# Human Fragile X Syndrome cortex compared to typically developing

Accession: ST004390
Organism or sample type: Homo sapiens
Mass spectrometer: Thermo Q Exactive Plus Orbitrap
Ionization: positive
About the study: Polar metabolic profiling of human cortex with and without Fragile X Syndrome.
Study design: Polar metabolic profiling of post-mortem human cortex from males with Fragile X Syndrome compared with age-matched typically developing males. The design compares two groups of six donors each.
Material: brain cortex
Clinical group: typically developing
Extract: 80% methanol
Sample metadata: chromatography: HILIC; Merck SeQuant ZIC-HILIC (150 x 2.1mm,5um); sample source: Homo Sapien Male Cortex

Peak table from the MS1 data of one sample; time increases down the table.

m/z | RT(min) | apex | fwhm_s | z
772.548 | 1.44 | 2.3e5 | 9 | 1
353.196 | 1.44 | 2.1e5 | 35 | -
371.101 | 1.44 | 2.1e5 | 12 | 1
551.503 | 1.44 | 1.9e5 | 9 | 1
219.174 | 1.44 | 1.9e5 | 10 | -
840.689 | 1.44 | 1.9e5 | 16 | 1
372.293 | 1.44 | 1.7e5 | 22 | -
666.639 | 1.44 | 1.6e5 | 10 | 1
223.064 | 1.44 | 1.6e5 | 14 | -
776.542 | 1.44 | 1.5e5 | 7 | -
87.838 | 1.44 | 1.5e5 | 13 | -
662.644 | 1.44 | 1.4e5 | 12 | 1
885.547 | 1.44 | 1.4e5 | 7 | 1
774.564 | 1.44 | 1.3e5 | 12 | 1
692.522 | 1.44 | 1.3e5 | 9 | -
628.194 | 1.44 | 1.2e5 | 12 | 1
620.597 | 1.44 | 1.2e5 | 12 | -
87.615 | 1.44 | 1.1e5 | 9 | -
702.213 | 1.44 | 1.1e5 | 12 | 1
655.566 | 1.44 | 1.1e5 | 12 | -
865.578 | 1.44 | 1.0e5 | 10 | -
355.069 | 1.44 | 9.4e4 | 14 | -
482.420 | 1.44 | 9.1e4 | 10 | -
780.669 | 1.44 | 8.9e4 | 14 | -
864.622 | 1.44 | 8.8e4 | 10 | -
804.573 | 1.44 | 8.6e4 | 13 | -
554.176 | 1.44 | 8.2e4 | 9 | -
766.655 | 1.44 | 7.9e4 | 6 | -
530.347 | 1.44 | 7.4e4 | 7 | -
90.187 | 1.44 | 7.3e4 | 10 | -
674.643 | 1.44 | 6.6e4 | 7 | -
591.534 | 1.44 | 6.5e4 | 6 | -
88.062 | 1.44 | 6.5e4 | 6 | -
880.585 | 1.44 | 6.2e4 | 6 | -
89.851 | 1.44 | 5.8e4 | 6 | -
646.517 | 1.44 | 5.6e4 | 9 | -
700.570 | 1.44 | 5.3e4 | 7 | -
794.648 | 1.44 | 4.8e4 | 13 | -
91.852 | 1.44 | 4.7e4 | 6 | -
828.690 | 1.46 | 7.2e5 | 22 | 1
